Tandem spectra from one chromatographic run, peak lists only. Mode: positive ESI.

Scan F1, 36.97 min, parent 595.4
595.4 (100%); 264.3 (86%); 592.4 (49%); 70.7 (45%); 487.2 (45%); 528.8 (41%); 283.3 (41%); 104.1 (40%); 578.6 (40%); 168.0 (39%); 200.1 (39%); 407.3 (39%); 595.6 (38%); 429.3 (37%); 526.3 (37%); 529.8 (37%); 293.6 (36%); 227.0 (35%); 574.6 (35%); 595.3 (35%); 409.3 (34%); 157.1 (33%)

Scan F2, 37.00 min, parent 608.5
608.5 (100%); 184.1 (60%); 283.3 (60%); 606.4 (52%); 606.9 (44%); 283.3 (41%); 578.4 (39%); 606.4 (36%); 401.2 (35%); 135.9 (34%); 521.3 (34%); 104.1 (34%); 247.1 (33%); 560.9 (32%); 469.3 (31%); 142.9 (31%); 399.1 (30%); 477.2 (30%); 542.9 (29%); 352.3 (28%); 606.3 (28%); 216.1 (27%)

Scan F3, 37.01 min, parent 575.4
575.4 (100%); 375.2 (16%); 466.1 (16%); 508.2 (15%); 70.1 (15%); 341.6 (15%); 293.1 (14%); 393.7 (13%); 98.8 (13%); 370.2 (13%); 405.3 (13%); 573.4 (12%); 119.7 (12%); 242.2 (12%); 573.5 (11%); 234.6 (11%); 538.3 (11%); 405.8 (11%); 575.5 (11%); 227.0 (10%); 305.2 (10%); 514.2 (10%)

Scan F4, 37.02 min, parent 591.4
591.4 (100%); 588.4 (33%); 589.4 (32%); 353.5 (27%); 591.5 (27%); 557.7 (25%); 133.1 (23%); 374.9 (23%); 576.3 (23%); 456.9 (22%); 309.3 (21%); 323.9 (21%); 554.4 (20%); 576.6 (20%); 149.1 (20%); 192.2 (20%); 591.3 (20%); 184.1 (19%); 265.3 (19%); 557.4 (19%); 573.4 (19%); 304.8 (19%)

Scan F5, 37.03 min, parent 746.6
184.1 (100%); 605.5 (73%); 746.5 (70%); 746.5 (68%); 606.6 (58%); 308.5 (53%); 385.6 (53%); 245.2 (51%); 326.2 (50%); 103.1 (48%); 145.7 (45%); 287.8 (45%); 606.6 (43%); 746.4 (43%); 265.2 (42%); 309.9 (42%); 164.0 (41%); 683.7 (41%); 99.7 (40%); 744.6 (40%); 189.1 (39%); 414.3 (39%)

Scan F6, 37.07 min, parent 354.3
331.3 (100%); 74.2 (40%); 311.1 (39%); 262.3 (35%); 313.3 (35%); 127.2 (34%); 354.3 (34%); 221.7 (33%); 295.3 (32%); 320.9 (32%); 218.1 (31%); 218.9 (29%); 287.5 (29%); 332.3 (27%); 338.9 (27%); 97.0 (25%); 207.2 (25%); 180.0 (24%); 240.9 (23%); 314.3 (23%); 195.1 (21%); 296.3 (18%)

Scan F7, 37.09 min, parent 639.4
639.4 (100%); 636.3 (28%); 573.4 (23%); 283.0 (22%); 217.1 (22%); 526.8 (22%); 637.4 (21%); 260.0 (20%); 117.1 (18%); 575.8 (18%); 237.0 (18%); 500.5 (16%); 636.2 (16%); 242.0 (16%); 363.0 (16%); 153.0 (16%); 157.8 (16%); 331.2 (15%); 637.4 (15%); 310.3 (15%); 569.3 (15%); 229.6 (14%)

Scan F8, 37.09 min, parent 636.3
636.3 (100%); 283.3 (48%); 633.4 (40%); 633.4 (36%); 430.9 (35%); 184.1 (35%); 636.4 (35%); 198.1 (32%); 572.4 (32%); 341.3 (31%); 461.3 (30%); 224.0 (28%); 250.6 (28%); 159.0 (27%); 439.3 (27%); 226.9 (26%); 636.4 (26%); 617.8 (26%); 528.8 (24%); 548.8 (24%); 634.5 (24%); 170.4 (23%)

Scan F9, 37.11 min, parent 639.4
639.4 (100%); 636.4 (33%); 461.3 (23%); 462.3 (20%); 637.4 (19%); 637.4 (16%); 639.5 (16%); 255.2 (15%); 593.4 (14%); 619.4 (14%); 166.1 (13%); 95.5 (13%); 145.7 (13%); 458.8 (13%); 310.3 (13%); 363.3 (13%); 461.3 (13%); 514.3 (13%); 314.1 (12%); 526.5 (12%); 291.2 (12%); 639.3 (12%)

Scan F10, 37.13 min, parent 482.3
341.3 (100%); 342.3 (31%); 413.3 (28%); 482.3 (24%); 259.1 (21%); 434.8 (20%); 482.4 (19%); 482.5 (19%); 161.5 (19%); 348.0 (19%); 414.3 (19%); 414.3 (18%); 299.4 (18%); 351.2 (17%); 245.5 (17%); 403.3 (17%); 273.1 (16%); 480.3 (16%); 349.2 (15%); 479.4 (15%); 480.4 (15%); 441.3 (14%)

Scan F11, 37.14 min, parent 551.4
551.3 (100%); 548.4 (79%); 551.6 (62%); 506.0 (51%); 227.2 (47%); 523.2 (42%); 454.3 (40%); 116.1 (37%); 549.3 (33%); 91.1 (33%); 279.7 (33%); 239.1 (32%); 96.3 (31%); 130.0 (31%); 159.1 (31%); 254.2 (31%); 340.8 (31%); 467.1 (31%); 472.8 (31%); 497.4 (30%); 298.3 (30%); 412.3 (29%)

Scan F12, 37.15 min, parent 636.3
461.3 (100%); 636.3 (81%); 344.7 (61%); 617.5 (60%); 311.3 (59%); 457.3 (59%); 463.3 (57%); 327.1 (55%); 353.2 (55%); 431.0 (55%); 633.4 (53%); 502.9 (52%); 636.4 (52%); 225.2 (51%); 227.0 (51%); 273.1 (51%); 525.3 (51%); 283.3 (49%); 355.3 (49%); 416.9 (48%); 634.0 (47%); 460.8 (46%)

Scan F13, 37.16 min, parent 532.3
532.4 (100%); 529.4 (33%); 103.1 (28%); 305.2 (26%); 391.3 (26%); 514.4 (25%); 99.0 (23%); 173.6 (23%); 524.9 (23%); 205.1 (22%); 255.3 (22%); 530.4 (22%); 52.7 (22%); 286.3 (21%); 178.1 (21%); 530.8 (20%); 419.2 (20%); 430.3 (19%); 532.4 (19%); 290.0 (18%); 386.4 (18%); 389.3 (17%)

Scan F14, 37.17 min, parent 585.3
299.1 (100%); 583.6 (47%); 446.8 (30%); 209.1 (27%); 583.3 (25%); 287.1 (24%); 162.9 (23%); 554.3 (23%); 283.3 (23%); 499.4 (23%); 303.1 (22%); 582.4 (22%); 583.4 (22%); 422.8 (21%); 443.3 (21%); 465.4 (21%); 518.3 (21%); 245.2 (21%); 384.8 (21%); 104.1 (20%); 349.3 (20%); 191.0 (20%)

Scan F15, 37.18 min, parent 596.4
538.3 (100%); 184.1 (97%); 596.4 (97%); 264.3 (86%); 265.3 (80%); 537.3 (79%); 594.4 (71%); 104.1 (55%); 592.8 (55%); 59.3 (54%); 263.3 (54%); 243.1 (53%); 376.7 (53%); 280.3 (52%); 596.6 (52%); 122.5 (51%); 305.3 (51%); 329.0 (51%); 579.6 (49%); 553.8 (47%); 506.5 (46%); 104.1 (45%)

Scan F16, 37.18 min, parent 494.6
494.6 (100%); 494.8 (28%); 313.3 (26%); 494.3 (26%); 227.0 (25%); 155.1 (25%); 270.3 (24%); 492.8 (23%); 380.9 (22%); 118.6 (21%); 455.3 (21%); 268.2 (20%); 278.9 (20%); 264.9 (20%); 264.3 (19%); 421.5 (19%); 480.3 (19%); 494.4 (18%); 352.3 (18%); 298.4 (17%); 112.0 (17%); 205.0 (17%)

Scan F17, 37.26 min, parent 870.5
870.5 (100%); 184.1 (78%); 870.5 (54%); 316.1 (52%); 139.9 (51%); 482.3 (51%); 744.5 (49%); 732.3 (47%); 866.6 (46%); 640.8 (44%); 619.5 (42%); 654.0 (42%); 806.7 (42%); 870.7 (42%); 333.2 (41%); 489.2 (41%); 628.3 (41%); 699.4 (41%); 851.2 (41%); 867.6 (41%); 147.0 (40%); 540.3 (40%)

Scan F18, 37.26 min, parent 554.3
551.4 (100%); 417.3 (54%); 155.8 (47%); 203.1 (46%); 505.4 (46%); 383.2 (43%); 287.1 (42%); 424.2 (40%); 481.2 (38%); 240.9 (37%); 293.2 (36%); 552.4 (36%); 341.3 (33%); 551.4 (33%); 72.6 (33%); 162.1 (33%); 536.4 (33%); 554.4 (33%); 91.1 (32%); 468.0 (32%); 489.1 (32%); 417.3 (29%)

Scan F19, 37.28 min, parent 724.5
184.1 (100%); 147.0 (86%); 721.6 (81%); 540.5 (80%); 543.4 (64%); 724.5 (64%); 279.3 (60%); 547.0 (60%); 301.2 (59%); 521.5 (59%); 541.5 (59%); 164.0 (58%); 199.1 (58%); 334.0 (58%); 338.1 (58%); 508.4 (57%); 191.1 (55%); 579.6 (55%); 722.5 (53%); 244.1 (52%); 522.4 (51%); 52.2 (50%)

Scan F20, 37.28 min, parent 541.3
541.3 (100%); 391.4 (39%); 163.2 (36%); 199.2 (36%); 199.1 (34%); 135.0 (32%); 409.3 (30%); 538.3 (29%); 453.9 (29%); 541.4 (29%); 459.4 (28%); 339.2 (26%); 403.3 (26%); 443.3 (26%); 524.3 (26%); 541.5 (26%); 297.3 (25%); 455.8 (25%); 538.5 (25%); 354.9 (24%); 525.3 (24%); 407.3 (24%)

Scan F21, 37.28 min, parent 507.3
507.3 (100%); 505.3 (26%); 504.4 (24%); 227.2 (23%); 254.1 (21%); 462.3 (19%); 218.9 (18%); 288.1 (18%); 374.2 (18%); 483.9 (18%); 200.1 (18%); 489.3 (17%); 199.1 (17%); 121.0 (17%); 114.1 (16%); 368.3 (15%); 414.1 (15%); 126.1 (15%); 171.0 (15%); 444.3 (15%); 209.1 (15%); 505.2 (15%)

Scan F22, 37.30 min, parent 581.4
299.1 (100%); 581.4 (67%); 184.1 (62%); 301.1 (37%); 577.8 (36%); 581.3 (33%); 186.1 (31%); 249.3 (31%); 444.3 (30%); 377.3 (29%); 581.5 (27%); 164.9 (26%); 223.9 (25%); 581.6 (25%); 191.0 (23%); 467.9 (22%); 513.3 (22%); 301.3 (21%); 487.4 (21%); 135.1 (21%); 331.2 (21%); 515.3 (21%)

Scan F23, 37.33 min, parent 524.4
524.4 (100%); 184.1 (50%); 465.2 (49%); 185.1 (44%); 522.6 (33%); 483.3 (27%); 168.0 (26%); 322.9 (25%); 467.2 (25%); 104.1 (24%); 89.8 (23%); 521.2 (23%); 72.8 (23%); 195.1 (23%); 234.1 (23%); 51.0 (21%); 333.2 (21%); 166.1 (20%); 385.2 (20%); 491.3 (20%); 97.2 (19%); 315.2 (19%)

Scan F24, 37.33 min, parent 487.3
487.3 (100%); 485.3 (44%); 376.9 (33%); 487.4 (26%); 487.2 (25%); 280.9 (23%); 485.8 (22%); 467.3 (21%); 472.3 (21%); 467.3 (20%); 485.3 (20%); 135.0 (19%); 392.7 (19%); 485.4 (19%); 381.3 (18%); 116.0 (18%); 139.6 (18%); 416.6 (18%); 485.1 (18%); 207.1 (17%); 149.1 (17%); 439.8 (17%)

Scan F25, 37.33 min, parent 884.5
699.5 (100%); 700.5 (57%); 881.5 (41%); 184.1 (41%); 107.1 (39%); 881.6 (39%); 699.6 (37%); 527.4 (36%); 704.6 (34%); 131.1 (33%); 884.5 (33%); 274.7 (33%); 848.2 (32%); 147.0 (31%); 491.2 (31%); 260.2 (29%); 542.3 (29%); 755.0 (29%); 299.1 (29%); 428.3 (29%); 641.5 (29%); 881.5 (29%)

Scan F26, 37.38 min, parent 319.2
319.2 (100%); 281.4 (29%); 317.1 (27%); 317.2 (24%); 319.2 (24%); 136.1 (24%); 319.3 (24%); 317.3 (19%); 273.1 (18%); 284.1 (16%); 288.2 (14%); 67.5 (6%); 251.2 (3%)

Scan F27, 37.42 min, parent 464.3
305.2 (100%); 399.3 (86%); 256.6 (80%); 194.0 (78%); 227.2 (76%); 400.3 (76%); 329.2 (75%); 360.1 (75%); 125.0 (71%); 171.1 (71%); 363.7 (68%); 400.2 (68%); 407.6 (68%); 210.2 (66%); 324.2 (66%); 336.2 (63%); 397.2 (63%); 236.9 (61%); 391.2 (61%); 184.1 (59%); 430.4 (59%); 127.0 (58%)

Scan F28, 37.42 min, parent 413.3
413.3 (100%); 301.1 (26%); 411.4 (14%); 173.6 (13%); 301.2 (13%); 319.3 (13%); 381.7 (13%); 189.0 (12%); 49.0 (12%); 82.9 (11%); 129.0 (11%); 229.6 (11%); 413.2 (11%); 411.3 (11%); 411.4 (10%); 209.7 (10%); 216.4 (10%); 312.2 (10%); 343.3 (10%); 323.3 (9%); 93.1 (9%); 171.0 (9%)

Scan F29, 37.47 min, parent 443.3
443.3 (100%); 291.2 (12%); 91.3 (12%); 290.7 (11%); 137.0 (11%); 299.7 (11%); 443.4 (10%); 441.3 (10%); 199.1 (10%); 219.8 (10%); 235.2 (9%); 258.0 (9%); 285.1 (9%); 342.9 (9%); 177.6 (8%); 279.2 (8%); 143.4 (8%); 322.1 (8%); 284.1 (7%); 291.0 (7%); 425.4 (6%); 290.5 (6%)

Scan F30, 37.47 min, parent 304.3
304.3 (100%); 284.2 (21%); 212.2 (19%); 251.8 (18%); 290.2 (15%); 115.1 (15%); 261.2 (15%); 161.1 (14%); 285.3 (13%); 291.2 (13%); 304.1 (12%); 265.5 (11%); 183.6 (11%); 249.2 (11%); 189.1 (10%); 223.0 (10%); 195.4 (9%); 213.2 (9%); 304.7 (8%); 135.0 (7%); 272.7 (7%); 251.6 (6%)

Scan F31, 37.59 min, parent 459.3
459.3 (100%); 457.3 (29%); 122.0 (28%); 323.3 (27%); 139.1 (26%); 183.0 (22%); 289.2 (22%); 215.9 (22%); 199.1 (21%); 417.4 (20%); 457.3 (18%); 156.1 (18%); 457.5 (17%); 227.7 (15%); 179.7 (14%); 457.4 (14%); 351.2 (14%); 277.6 (12%); 308.8 (12%); 351.4 (8%); 405.3 (3%)

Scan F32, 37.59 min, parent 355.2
355.2 (100%); 355.4 (23%); 181.8 (21%); 341.2 (15%); 46.0 (14%); 279.0 (14%); 278.3 (14%); 113.1 (13%); 355.3 (13%); 342.2 (12%); 315.3 (11%); 334.3 (7%); 353.3 (5%); 355.2 (4%); 293.2 (3%); 130.7 (2%)

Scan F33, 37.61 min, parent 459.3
459.3 (100%); 45.4 (28%); 419.2 (28%); 269.4 (24%); 420.4 (22%); 165.1 (22%); 207.1 (22%); 281.1 (21%); 459.2 (21%); 166.1 (21%); 217.0 (20%); 119.7 (20%); 317.1 (19%); 343.8 (19%); 65.8 (18%); 272.4 (18%); 275.1 (18%); 457.4 (18%); 180.2 (17%); 457.3 (17%); 310.2 (16%); 346.6 (16%)

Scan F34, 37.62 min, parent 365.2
365.2 (100%); 363.3 (43%); 322.3 (28%); 161.8 (24%); 152.1 (23%); 365.3 (23%); 191.1 (23%); 359.3 (22%); 362.2 (22%); 203.1 (21%); 159.0 (20%); 351.4 (17%); 284.3 (17%); 347.2 (17%); 363.3 (13%); 365.1 (12%); 297.0 (11%); 53.9 (10%); 362.3 (7%); 363.2 (6%); 231.1 (5%)

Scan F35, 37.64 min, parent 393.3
393.3 (100%); 393.3 (38%); 393.2 (31%); 353.1 (30%); 107.2 (27%); 377.8 (27%); 184.1 (26%); 235.0 (24%); 277.2 (22%); 149.0 (22%); 227.2 (21%); 174.1 (20%); 391.3 (20%); 393.2 (19%); 390.3 (18%); 391.2 (16%); 391.3 (16%); 347.2 (15%); 299.1 (14%); 279.1 (14%); 184.1 (10%); 125.0 (9%)

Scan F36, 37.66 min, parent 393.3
393.3 (100%); 180.1 (26%); 198.3 (26%); 348.9 (24%); 149.0 (22%); 393.2 (21%); 391.2 (20%); 370.9 (19%); 172.0 (18%); 393.2 (17%); 244.6 (16%); 393.2 (15%); 358.2 (14%); 161.2 (14%); 384.5 (14%); 184.1 (14%); 280.8 (13%); 265.3 (12%); 336.3 (12%); 391.3 (11%); 323.2 (11%); 335.1 (11%)

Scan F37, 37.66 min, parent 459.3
459.3 (100%); 95.0 (19%); 365.2 (19%); 456.2 (18%); 156.1 (16%); 390.3 (16%); 414.3 (16%); 435.4 (16%); 337.2 (15%); 419.2 (15%); 391.3 (14%); 121.0 (14%); 415.2 (13%); 459.4 (13%); 287.1 (13%); 302.1 (13%); 111.0 (12%); 457.3 (12%); 459.4 (12%); 238.3 (11%); 396.3 (10%); 414.2 (10%)

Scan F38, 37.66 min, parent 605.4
605.4 (100%); 263.1 (41%); 603.5 (40%); 602.5 (39%); 159.0 (37%); 302.2 (37%); 207.0 (33%); 184.1 (32%); 465.3 (31%); 543.3 (31%); 395.2 (30%); 373.2 (28%); 104.1 (28%); 602.3 (28%); 252.2 (27%); 546.3 (27%); 586.2 (26%); 547.5 (26%); 185.0 (25%); 255.2 (25%); 594.5 (25%); 605.6 (25%)

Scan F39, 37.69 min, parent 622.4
622.4 (100%); 619.4 (85%); 293.1 (56%); 563.3 (48%); 434.9 (46%); 147.0 (44%); 358.4 (44%); 305.2 (41%); 392.3 (41%); 104.1 (40%); 255.0 (39%); 524.4 (39%); 64.9 (38%); 311.3 (38%); 453.2 (38%); 602.3 (38%); 231.1 (37%); 499.9 (37%); 489.3 (36%); 282.0 (35%); 316.1 (33%); 528.3 (32%)

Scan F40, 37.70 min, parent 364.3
364.3 (100%); 362.3 (26%); 331.8 (18%); 349.3 (17%); 241.0 (15%); 122.1 (15%); 253.1 (14%); 151.1 (14%); 159.0 (14%); 294.3 (14%); 253.9 (13%); 121.9 (13%); 151.0 (13%); 362.2 (12%); 227.2 (11%); 331.3 (10%); 227.0 (10%); 296.2 (10%); 287.1 (10%); 226.4 (10%); 333.2 (10%); 165.1 (9%)

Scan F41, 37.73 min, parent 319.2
319.2 (100%); 319.2 (24%); 131.3 (22%); 246.1 (21%); 319.2 (20%); 143.1 (17%); 109.4 (17%); 220.1 (17%); 257.1 (16%); 261.1 (15%); 184.3 (15%); 314.3 (15%); 209.1 (14%); 319.1 (14%); 277.1 (14%); 233.2 (13%); 262.1 (13%); 222.1 (12%); 317.2 (11%); 317.7 (9%); 98.3 (2%)

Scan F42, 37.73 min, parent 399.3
399.3 (100%); 264.3 (61%); 138.1 (38%); 381.3 (34%); 90.9 (32%); 379.3 (32%); 329.2 (28%); 189.1 (27%); 71.7 (27%); 341.2 (27%); 257.2 (26%); 399.3 (26%); 258.7 (25%); 397.2 (25%); 397.2 (24%); 239.2 (24%); 229.9 (23%); 397.3 (23%); 397.3 (22%); 240.2 (21%); 265.9 (21%); 380.4 (19%)

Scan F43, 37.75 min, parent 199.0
199.0 (100%); 159.0 (72%); 133.0 (51%); 149.0 (51%); 161.0 (36%); 54.6 (31%); 197.1 (30%); 169.1 (27%); 108.0 (24%); 58.6 (23%); 151.0 (23%); 102.5 (22%); 57.6 (21%); 79.1 (20%); 50.0 (20%); 169.1 (20%); 103.6 (19%); 186.1 (16%); 148.0 (15%); 163.1 (14%); 131.0 (12%); 197.1 (10%)

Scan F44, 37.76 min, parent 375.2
375.3 (100%); 375.3 (54%); 71.4 (46%); 223.2 (43%); 247.2 (39%); 329.2 (36%); 110.1 (32%); 373.3 (32%); 335.1 (31%); 183.9 (30%); 362.0 (30%); 375.2 (30%); 99.2 (30%); 375.1 (30%); 306.2 (29%); 322.7 (29%); 334.2 (29%); 178.0 (27%); 243.1 (27%); 329.1 (27%); 193.0 (26%); 215.0 (26%)

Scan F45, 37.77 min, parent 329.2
329.2 (100%); 327.2 (23%); 244.3 (14%); 198.1 (14%); 307.1 (13%); 252.5 (12%); 327.3 (12%); 323.3 (12%); 87.4 (11%); 231.1 (11%); 282.3 (11%); 327.2 (11%); 329.2 (11%); 212.8 (11%); 304.3 (11%); 238.9 (10%); 329.0 (10%); 327.3 (10%); 107.1 (10%); 268.3 (10%); 329.1 (9%); 326.6 (8%)

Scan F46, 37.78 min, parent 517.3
515.4 (100%); 517.3 (91%); 517.4 (80%); 517.6 (44%); 479.1 (39%); 383.2 (38%); 514.8 (38%); 259.0 (37%); 107.1 (34%); 381.4 (33%); 477.8 (28%); 514.2 (28%); 515.4 (28%); 257.1 (28%); 293.0 (28%); 111.1 (27%); 154.8 (27%); 189.1 (27%); 313.6 (27%); 515.3 (27%); 255.1 (25%); 484.4 (25%)

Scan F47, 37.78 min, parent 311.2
311.2 (100%); 309.1 (67%); 309.2 (50%); 68.3 (33%); 79.5 (32%); 309.2 (28%); 286.8 (23%); 274.0 (21%); 274.8 (21%); 120.5 (20%); 107.1 (19%); 223.2 (19%); 309.2 (19%); 290.7 (16%); 310.9 (13%); 239.8 (13%)

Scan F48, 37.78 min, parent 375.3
375.2 (100%); 170.6 (51%); 283.3 (43%); 182.1 (42%); 316.3 (39%); 335.2 (39%); 375.2 (38%); 161.4 (36%); 375.1 (35%); 171.1 (32%); 304.2 (32%); 373.2 (32%); 375.3 (32%); 145.5 (31%); 167.0 (30%); 330.2 (30%); 346.2 (29%); 305.2 (28%); 338.3 (28%); 225.2 (27%); 372.3 (27%); 329.2 (26%)

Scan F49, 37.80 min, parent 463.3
463.3 (100%); 463.3 (24%); 329.2 (14%); 179.1 (14%); 127.0 (13%); 417.2 (12%); 169.2 (11%); 461.0 (11%); 463.2 (11%); 184.1 (10%); 331.2 (10%); 460.3 (9%); 395.8 (9%); 107.1 (9%); 199.1 (9%); 270.2 (9%); 388.2 (9%); 398.2 (9%); 88.4 (8%); 227.1 (8%); 245.1 (8%); 461.3 (8%)

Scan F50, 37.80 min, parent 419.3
419.3 (100%); 416.3 (59%); 419.3 (29%); 147.1 (26%); 293.1 (26%); 179.0 (24%); 321.3 (24%); 347.1 (23%); 357.2 (22%); 417.4 (22%); 183.6 (21%); 191.4 (21%); 405.4 (21%); 227.1 (21%); 237.5 (21%); 341.2 (21%); 376.3 (20%); 232.5 (20%); 341.2 (20%); 349.2 (19%); 366.6 (19%); 403.2 (19%)

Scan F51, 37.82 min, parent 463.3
463.3 (100%); 460.3 (12%); 183.6 (12%); 249.1 (11%); 377.3 (11%); 443.2 (11%); 94.1 (11%); 377.2 (11%); 461.4 (10%); 218.7 (10%); 218.1 (10%); 217.2 (9%); 100.1 (9%); 253.1 (9%); 431.3 (9%); 460.8 (9%); 156.1 (9%); 463.4 (9%); 353.7 (9%); 366.1 (9%); 199.7 (9%); 333.2 (8%)

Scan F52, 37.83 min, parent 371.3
371.3 (100%); 371.2 (29%); 308.2 (28%); 141.1 (25%); 204.2 (24%); 351.8 (23%); 353.2 (23%); 319.2 (21%); 161.1 (19%); 297.3 (19%); 298.2 (19%); 369.3 (19%); 329.2 (17%); 368.4 (16%); 369.2 (16%); 276.2 (15%); 324.2 (15%); 327.1 (15%); 369.2 (15%); 330.2 (15%); 369.2 (14%); 301.2 (13%)

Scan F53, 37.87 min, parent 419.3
419.3 (100%); 124.0 (30%); 404.3 (22%); 417.3 (20%); 161.7 (19%); 373.1 (19%); 419.5 (19%); 293.1 (17%); 65.4 (17%); 92.3 (16%); 261.1 (16%); 416.3 (16%); 142.1 (15%); 241.1 (14%); 403.4 (14%); 417.3 (14%); 395.2 (14%); 261.1 (13%); 287.0 (13%); 307.3 (13%); 149.0 (12%); 361.3 (12%)

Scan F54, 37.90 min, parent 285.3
285.3 (100%); 283.2 (64%); 241.1 (51%); 252.2 (51%); 106.1 (40%); 101.1 (36%); 171.0 (35%); 187.1 (31%); 285.3 (30%); 165.0 (28%); 270.1 (24%); 285.1 (20%); 100.5 (5%)

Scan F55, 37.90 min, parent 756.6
756.6 (100%); 184.1 (42%); 753.5 (27%); 390.3 (25%); 430.5 (25%); 754.5 (24%); 496.0 (23%); 191.1 (22%); 289.1 (22%); 313.9 (22%); 326.2 (22%); 467.3 (21%); 756.4 (20%); 359.2 (20%); 323.2 (19%); 421.3 (19%); 686.6 (19%); 368.3 (19%); 576.5 (19%); 752.5 (19%); 501.4 (19%); 547.4 (19%)

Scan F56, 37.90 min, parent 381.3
381.3 (100%); 381.3 (82%); 381.2 (71%); 314.1 (65%); 271.1 (60%); 378.2 (56%); 295.2 (55%); 173.1 (53%); 296.2 (53%); 344.2 (51%); 145.9 (50%); 381.3 (49%); 124.9 (46%); 295.1 (46%); 379.3 (45%); 381.1 (40%); 164.6 (36%); 315.2 (35%); 381.3 (28%); 53.2 (24%); 381.7 (24%); 132.6 (8%)

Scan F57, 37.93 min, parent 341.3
341.3 (100%); 257.3 (24%); 304.2 (22%); 339.2 (22%); 281.2 (20%); 265.2 (19%); 203.0 (18%); 310.1 (18%); 238.3 (18%); 341.2 (18%); 193.1 (16%); 205.1 (16%); 339.3 (16%); 277.2 (12%); 230.9 (9%); 184.1 (4%); 256.4 (4%); 163.7 (3%)

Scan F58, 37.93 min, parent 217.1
217.1 (100%); 217.1 (36%); 200.9 (21%); 151.0 (17%); 217.4 (13%)

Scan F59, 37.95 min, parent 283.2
283.2 (100%); 225.1 (27%); 212.1 (24%); 281.2 (23%); 121.1 (22%); 58.5 (22%); 149.1 (22%); 211.1 (20%); 283.3 (19%); 188.1 (19%); 201.0 (19%); 265.2 (18%); 151.2 (17%); 187.2 (17%); 249.2 (16%); 281.2 (16%); 205.2 (15%); 145.0 (15%); 252.2 (14%); 257.1 (13%); 266.3 (13%); 281.1 (13%)

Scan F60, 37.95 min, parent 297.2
297.2 (100%); 134.1 (33%); 149.1 (33%); 295.1 (32%); 281.3 (30%); 89.0 (30%); 87.6 (29%); 177.0 (28%); 241.1 (25%); 266.2 (24%); 238.1 (23%); 257.3 (22%); 297.2 (22%); 186.2 (22%); 69.1 (21%); 295.2 (21%); 257.2 (20%); 286.9 (20%); 226.9 (19%); 197.1 (18%); 284.1 (16%); 294.8 (16%)

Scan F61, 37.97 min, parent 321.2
319.2 (100%); 321.2 (51%); 250.5 (36%); 179.2 (35%); 107.1 (34%); 321.1 (34%); 125.4 (32%); 264.3 (32%); 321.2 (31%); 237.1 (30%); 188.1 (29%); 169.1 (28%); 279.2 (28%); 319.2 (27%); 197.1 (22%); 301.2 (18%); 318.9 (13%)

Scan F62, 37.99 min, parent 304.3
304.3 (100%); 179.2 (18%); 262.1 (18%); 212.2 (17%); 155.7 (16%); 230.1 (16%); 262.6 (16%); 278.2 (16%); 141.1 (15%); 133.1 (15%); 47.4 (14%); 257.1 (13%); 288.5 (13%); 124.5 (13%); 281.6 (12%); 215.2 (12%); 212.0 (12%); 282.6 (12%); 267.2 (11%); 171.0 (11%); 241.2 (11%); 75.0 (11%)

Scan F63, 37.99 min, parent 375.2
375.2 (100%); 131.1 (32%); 373.2 (29%); 307.3 (28%); 60.4 (27%); 316.3 (26%); 373.2 (26%); 308.2 (26%); 297.2 (25%); 354.1 (25%); 268.1 (24%); 329.2 (24%); 375.2 (24%); 375.4 (24%); 203.9 (21%); 246.3 (21%); 273.1 (21%); 306.8 (21%); 359.1 (21%); 250.1 (21%); 277.2 (20%); 323.1 (20%)

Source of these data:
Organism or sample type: Mus musculus
MS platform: maXis
Material: intestine
Study: Autism MIA mouse model 20140808
